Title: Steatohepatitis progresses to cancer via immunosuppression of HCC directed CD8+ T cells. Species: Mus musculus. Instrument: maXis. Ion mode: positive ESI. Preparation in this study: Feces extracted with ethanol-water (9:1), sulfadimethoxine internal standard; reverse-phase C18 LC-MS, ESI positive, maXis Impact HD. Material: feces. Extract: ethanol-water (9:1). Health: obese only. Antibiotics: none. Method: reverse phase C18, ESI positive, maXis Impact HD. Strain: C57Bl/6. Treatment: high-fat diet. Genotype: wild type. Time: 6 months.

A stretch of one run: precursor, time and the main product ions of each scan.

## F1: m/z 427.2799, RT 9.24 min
76.036|22, 83.085|39, 111.109|34, 137.059|27, 162.030|27, 179.973|29, 197.125|57, 203.106|30, 237.161|26, 248.141|57, 251.159|27, 255.208|22, 281.722|30, 296.145|29, 311.224|25, 319.195|33, 328.289|32, 337.066|25, 339.280|25, 361.321|27, 368.353|25, 374.259|63, 374.765|26, 380.249|24, 425.216|29, 425.268|200, 425.309|74, 427.283|999

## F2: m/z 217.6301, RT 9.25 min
80.058|64, 81.067|64, 95.084|122, 100.987|72, 121.106|93, 123.117|53, 131.001|584, 132.001|96, 148.117|61, 149.012|452, 149.996|72, 153.124|50, 160.094|58, 167.024|202, 182.114|66, 193.116|98, 195.013|85, 196.995|93, 197.071|90, 197.119|728, 197.156|72, 198.114|82, 199.115|61, 206.122|999, 207.129|61, 207.170|45, 216.053|48

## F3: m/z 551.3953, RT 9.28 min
133.098|60, 134.104|47, 145.082|43, 161.128|45, 184.066|75, 206.121|95, 223.048|52, 243.141|65, 263.233|97, 313.270|81, 319.193|129, 320.196|52, 337.203|305, 355.209|54, 369.336|85, 372.254|40, 374.257|999, 374.757|442, 375.262|197, 377.270|61, 463.342|40, 530.370|48, 535.400|86, 548.360|61, 548.404|78, 548.910|81, 549.349|182, 551.403|142

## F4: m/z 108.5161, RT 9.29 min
88.001|818, 93.958|575, 96.008|363, 98.012|999

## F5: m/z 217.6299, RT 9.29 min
81.069|84, 86.096|47, 93.066|54, 100.985|49, 112.989|135, 119.084|44, 131.001|470, 143.092|59, 149.009|286, 163.142|66, 167.018|160, 197.076|74, 197.120|517, 198.912|44, 206.000|42, 206.123|999, 207.120|59, 215.125|57

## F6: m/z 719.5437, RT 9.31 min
184.071|94, 365.263|253, 366.268|60, 368.261|50, 374.255|44, 377.265|999, 378.268|195, 379.270|42, 545.398|44

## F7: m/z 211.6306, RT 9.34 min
81.068|61, 97.098|75, 100.986|49, 109.101|47, 121.099|57, 130.080|47, 131.000|269, 135.114|49, 137.009|40, 137.097|78, 137.129|54, 149.009|217, 149.129|122, 150.010|64, 167.019|196, 168.077|101, 170.976|45, 172.975|52, 179.095|75, 189.974|64, 193.776|49, 195.125|47, 198.889|47, 200.123|999, 201.118|101, 208.176|64, 209.135|87, 210.089|61

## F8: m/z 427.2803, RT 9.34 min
85.033|66, 90.079|65, 93.070|66, 97.100|48, 99.086|68, 116.073|100, 133.101|46, 150.063|63, 165.086|92, 187.073|44, 189.161|39, 208.981|61, 243.175|65, 267.260|51, 307.203|95, 314.197|53, 325.201|117, 326.208|102, 333.129|49, 343.210|100, 381.229|119, 390.270|46, 395.239|48, 400.259|42, 409.214|41, 425.208|66, 425.257|44, 427.283|999

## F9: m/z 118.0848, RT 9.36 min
92.948|52, 118.085|999

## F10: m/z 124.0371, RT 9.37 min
83.058|63, 84.077|84, 102.043|60, 106.024|50, 115.967|50, 116.969|63, 124.038|999

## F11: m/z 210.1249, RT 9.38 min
81.071|150, 98.975|111, 100.988|143, 110.092|97, 117.071|94, 119.082|101, 130.084|153, 130.996|484, 149.008|578, 149.074|94, 150.069|84, 161.128|80, 167.017|118, 168.024|56, 191.180|108, 195.119|87, 200.121|84, 210.126|999

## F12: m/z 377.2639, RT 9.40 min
94.071|14, 95.086|15, 109.100|14, 112.027|40, 131.083|18, 135.118|21, 149.011|39, 167.025|14, 167.103|15, 177.132|18, 192.229|19, 271.234|15, 289.251|35, 301.128|15, 313.201|17, 331.216|17, 334.160|14, 345.216|16, 356.758|15, 357.281|14, 358.279|20, 360.237|14, 363.215|16, 372.190|15, 375.202|19, 375.263|201, 375.762|114, 377.264|999

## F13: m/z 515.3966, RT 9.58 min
112.027|60, 131.000|65, 142.024|234, 223.045|53, 231.141|156, 295.192|51, 313.202|73, 331.214|138, 350.256|999, 350.759|389, 351.259|96, 387.242|101, 513.355|57, 515.393|194

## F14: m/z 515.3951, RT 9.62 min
112.026|60, 142.025|261, 223.049|71, 231.140|126, 295.190|67, 313.203|107, 331.215|83, 350.257|999, 350.758|379, 351.260|65, 359.262|60, 387.241|50, 513.349|203, 515.393|200

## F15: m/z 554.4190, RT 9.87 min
244.149|203, 321.208|115, 339.219|276, 340.220|44, 357.228|59, 376.272|999, 376.773|454, 377.274|134, 554.419|235

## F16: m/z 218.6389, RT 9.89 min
121.100|61, 131.002|227, 149.011|163, 198.122|174, 207.130|999, 208.133|66, 209.127|60, 216.127|72, 217.101|72

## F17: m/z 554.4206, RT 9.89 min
244.150|134, 321.208|133, 339.219|185, 340.220|59, 357.230|54, 376.273|999, 376.774|628, 377.275|167, 395.242|41, 554.414|225

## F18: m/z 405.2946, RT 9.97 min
99.114|44, 127.111|46, 143.001|50, 147.105|40, 149.001|50, 153.129|46, 155.008|46, 171.137|999, 172.141|84, 190.164|43, 267.269|58, 312.186|44, 319.119|60, 337.414|42, 385.764|84, 386.255|75, 402.781|57, 405.297|804

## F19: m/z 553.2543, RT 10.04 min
119.082|35, 120.082|39, 131.085|33, 134.034|32, 145.096|24, 202.794|25, 217.183|24, 222.046|28, 244.147|60, 253.070|25, 256.179|38, 321.206|44, 347.230|25, 361.311|25, 376.265|48, 405.331|27, 407.112|25, 410.372|25, 411.281|28, 464.096|25, 475.288|30, 485.357|37, 533.451|46, 549.898|26, 550.392|46, 551.347|104, 551.415|41, 553.255|999

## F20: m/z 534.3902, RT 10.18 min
153.087|67, 155.008|49, 161.129|59, 175.144|58, 181.042|44, 213.112|44, 239.861|51, 334.253|70, 335.281|45, 362.375|328, 363.374|120, 366.372|44, 380.382|94, 381.381|47, 401.329|74, 425.224|56, 433.233|109, 434.239|44, 448.220|71, 460.346|80, 462.237|57, 463.280|52, 476.261|76, 516.385|51, 531.316|58, 531.367|336, 532.366|162, 534.391|999

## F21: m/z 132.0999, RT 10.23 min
86.096|541, 87.100|79, 88.005|49, 97.988|27, 106.015|41, 109.016|72, 111.019|138, 115.960|34, 118.016|48, 120.028|44, 132.099|999

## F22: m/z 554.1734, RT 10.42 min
184.063|42, 207.033|114, 223.062|522, 224.060|73, 225.041|265, 226.044|60, 266.997|88, 281.047|132, 283.033|57, 285.006|208, 297.079|96, 298.078|58, 299.059|381, 300.060|90, 343.191|53, 355.066|380, 356.070|94, 357.067|54, 371.098|999, 372.099|210, 373.095|69, 552.441|68

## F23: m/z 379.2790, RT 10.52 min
157.013|12, 187.003|13, 203.023|23, 339.178|73, 341.175|12, 357.192|116, 358.192|31, 359.187|40, 377.265|307, 379.279|999

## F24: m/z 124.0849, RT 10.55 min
80.050|39, 96.062|28, 116.967|20, 124.086|999

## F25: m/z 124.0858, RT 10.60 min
115.969|22, 124.086|999

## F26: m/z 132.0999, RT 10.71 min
86.096|999, 106.010|72, 107.023|84, 110.016|53, 111.017|154, 115.959|53, 132.100|905

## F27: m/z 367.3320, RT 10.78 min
111.118|125, 123.115|203, 133.098|121, 139.891|150, 146.102|164, 147.117|251, 161.127|130, 177.002|212, 185.026|188, 189.005|150, 209.062|125, 213.024|145, 213.165|125, 223.011|135, 241.197|121, 244.128|154, 271.159|140, 280.264|208, 281.137|121, 282.154|140, 286.262|164, 316.179|164, 326.294|164, 355.077|130, 365.133|251, 365.199|188, 365.267|333, 367.337|999

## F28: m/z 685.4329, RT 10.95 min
117.039|34, 171.109|42, 172.081|29, 175.144|33, 184.072|36, 243.153|31, 245.012|27, 305.247|28, 309.941|29, 313.199|29, 317.278|30, 331.160|32, 355.256|50, 365.279|28, 448.368|33, 456.342|32, 495.739|30, 525.384|27, 527.470|30, 565.427|33, 609.416|29, 642.403|28, 642.509|29, 654.511|33, 661.423|31, 682.541|58, 683.475|62, 685.435|999

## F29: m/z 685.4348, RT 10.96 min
86.097|44, 133.100|95, 167.094|48, 173.129|47, 184.043|51, 184.065|53, 193.118|39, 214.140|43, 223.128|40, 256.144|62, 257.269|49, 271.161|48, 274.142|39, 279.218|59, 296.259|39, 299.203|44, 303.203|48, 384.146|40, 505.345|61, 583.470|55, 675.892|44, 682.485|113, 682.552|43, 683.386|60, 683.444|40, 683.491|89, 683.556|103, 685.435|999

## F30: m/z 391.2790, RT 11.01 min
85.064|102, 119.082|95, 124.993|79, 137.091|65, 191.182|88, 200.150|46, 210.039|65, 235.209|108, 243.135|79, 262.251|62, 268.943|56, 271.169|69, 275.267|56, 277.099|82, 281.109|111, 287.088|85, 319.220|65, 334.137|59, 369.938|102, 371.321|59, 373.277|56, 380.782|59, 389.275|49, 389.337|95, 391.278|999

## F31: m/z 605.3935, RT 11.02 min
83.081|28, 95.079|27, 118.089|35, 135.074|33, 145.031|28, 166.086|31, 189.163|28, 253.215|58, 254.214|31, 334.240|128, 335.243|31, 352.250|28, 421.303|30, 424.392|37, 467.412|84, 475.343|32, 513.189|32, 568.421|28, 585.472|32, 586.455|46, 588.467|28, 589.534|37, 602.413|29, 602.490|52, 603.361|120, 603.419|130, 603.512|76, 605.397|999

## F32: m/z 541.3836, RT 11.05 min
95.083|35, 161.128|37, 176.111|33, 193.120|38, 219.170|33, 234.118|65, 235.125|54, 252.268|33, 254.287|34, 259.163|36, 262.148|117, 282.276|115, 284.294|72, 288.008|35, 290.180|62, 300.285|36, 308.824|34, 372.272|40, 373.151|36, 397.365|33, 439.375|44, 523.378|69, 538.320|46, 538.558|38, 539.370|141, 539.425|45, 539.873|35, 541.385|999

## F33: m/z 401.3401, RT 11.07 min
93.071|77, 137.131|80, 146.016|150, 165.002|119, 173.129|147, 184.069|164, 193.036|84, 205.186|77, 215.958|87, 217.038|91, 217.144|98, 223.003|77, 233.225|80, 238.065|84, 258.066|84, 294.030|91, 325.266|77, 334.989|98, 365.252|126, 371.245|122, 373.229|84, 383.335|171, 384.321|133, 388.061|87, 391.730|94, 391.769|101, 399.307|374, 401.340|999

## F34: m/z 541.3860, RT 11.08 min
106.063|48, 111.122|45, 137.045|45, 173.021|40, 184.069|40, 195.120|40, 206.120|73, 214.234|46, 222.153|37, 264.270|65, 265.181|45, 273.102|40, 282.276|181, 289.224|43, 300.286|158, 332.740|49, 351.271|45, 358.175|39, 379.253|39, 394.391|40, 420.357|43, 518.874|48, 523.368|57, 538.356|68, 538.400|56, 538.914|39, 539.355|169, 541.384|999

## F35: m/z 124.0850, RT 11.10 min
83.068|48, 115.963|27, 124.084|999

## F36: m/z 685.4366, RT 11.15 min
132.099|16, 145.097|13, 168.140|13, 169.014|13, 177.090|14, 184.077|17, 187.152|13, 215.141|14, 250.114|14, 315.224|13, 325.190|14, 339.283|15, 377.222|13, 391.278|17, 406.996|13, 496.260|16, 501.656|14, 519.330|17, 586.485|14, 603.485|16, 609.399|19, 614.548|14, 665.487|30, 682.547|18, 682.593|20, 683.485|45, 683.552|29, 685.434|999

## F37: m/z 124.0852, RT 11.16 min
115.960|15, 124.086|999

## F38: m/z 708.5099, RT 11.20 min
184.071|734, 367.316|999, 368.320|222, 439.200|105, 495.268|185, 523.475|44, 551.329|87, 607.387|181, 608.391|59, 663.454|291, 664.450|59, 705.475|53, 705.528|76, 705.593|108, 706.535|223, 708.514|253

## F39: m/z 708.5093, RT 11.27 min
184.071|999, 185.071|126, 327.079|60, 383.137|51, 439.202|218, 440.204|52, 495.262|443, 496.268|120, 551.323|253, 552.330|148, 607.390|383, 608.390|171, 663.455|346, 664.450|135, 665.458|73, 705.521|80, 705.591|89, 706.461|49, 706.535|143, 708.509|343

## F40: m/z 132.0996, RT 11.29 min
86.096|999, 89.000|121, 107.014|58, 109.018|146, 123.958|40, 132.099|878

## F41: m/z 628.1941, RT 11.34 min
207.030|96, 223.061|631, 224.060|104, 225.042|273, 226.042|80, 227.039|59, 266.996|187, 267.995|55, 281.049|133, 285.008|351, 286.006|96, 297.080|140, 299.059|416, 300.063|88, 301.062|82, 341.015|89, 355.068|660, 356.067|173, 357.069|157, 358.067|90, 359.027|153, 360.022|81, 371.098|999, 372.099|300, 373.097|155, 429.088|65, 445.120|291, 446.123|117

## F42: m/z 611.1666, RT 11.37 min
79.052|103, 172.190|109, 184.073|189, 190.999|109, 203.186|106, 215.193|186, 223.059|280, 224.057|177, 225.041|212, 239.093|155, 266.996|177, 268.973|117, 281.045|115, 285.007|524, 300.057|120, 355.064|384, 356.067|280, 357.046|106, 359.027|155, 371.102|999, 372.100|303, 373.111|135, 435.385|109, 445.122|306, 447.109|117, 608.476|152, 609.337|206, 609.482|123

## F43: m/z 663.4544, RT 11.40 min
183.969|62, 184.075|71, 207.123|73, 264.267|68, 285.234|64, 299.255|229, 327.078|184, 364.261|146, 383.141|312, 384.139|62, 439.204|361, 440.210|82, 495.264|836, 496.273|262, 497.289|87, 551.331|661, 552.322|140, 607.392|479, 608.387|245, 625.478|94, 643.517|78, 660.437|69, 660.489|222, 661.387|62, 661.443|147, 661.516|234, 661.583|62, 663.457|999

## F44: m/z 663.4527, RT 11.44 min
95.087|79, 117.051|87, 149.133|93, 279.266|141, 299.255|182, 300.274|60, 327.075|259, 328.079|84, 383.139|413, 384.147|119, 419.252|62, 439.202|545, 440.204|158, 495.188|93, 495.266|817, 495.326|77, 496.265|443, 551.329|809, 552.296|95, 552.339|235, 607.390|528, 608.397|285, 625.479|68, 643.485|77, 660.491|261, 660.551|82, 661.464|191, 663.458|999

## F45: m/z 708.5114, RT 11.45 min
184.071|719, 185.074|80, 251.050|43, 327.075|91, 383.141|95, 439.202|364, 440.203|61, 495.264|577, 496.269|184, 497.274|45, 551.328|549, 552.333|215, 607.390|623, 608.394|219, 609.401|60, 663.451|840, 664.455|294, 665.467|126, 705.487|57, 705.582|116, 706.536|260, 706.584|87, 708.510|999

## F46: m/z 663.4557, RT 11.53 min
251.047|97, 299.257|68, 307.106|55, 327.078|278, 383.143|251, 384.152|62, 439.200|268, 440.206|163, 495.267|861, 496.269|227, 551.329|613, 552.328|272, 553.338|88, 607.393|359, 608.397|186, 660.482|40, 661.502|86, 661.537|75, 663.455|999

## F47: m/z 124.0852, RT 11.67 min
115.961|14, 124.085|999

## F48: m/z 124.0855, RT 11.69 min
123.054|57, 123.090|22, 123.959|29, 124.003|27, 124.036|265, 124.085|999

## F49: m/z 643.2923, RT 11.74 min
97.101|17, 133.103|16, 134.025|44, 135.118|18, 137.105|18, 153.990|17, 174.053|23, 217.043|18, 247.187|18, 253.191|18, 264.273|26, 277.205|17, 321.175|38, 339.304|25, 349.264|18, 402.272|38, 622.601|15, 623.299|18, 623.362|15, 625.439|17, 626.487|16, 639.399|17, 640.452|25, 641.353|53, 641.406|44, 641.470|177, 641.563|24, 643.291|999

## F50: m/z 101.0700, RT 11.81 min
89.001|100, 101.070|999

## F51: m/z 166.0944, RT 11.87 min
107.058|112, 120.076|75, 121.092|83, 124.086|162, 125.088|195, 126.077|79, 148.087|95, 150.100|75, 151.012|112, 166.095|999
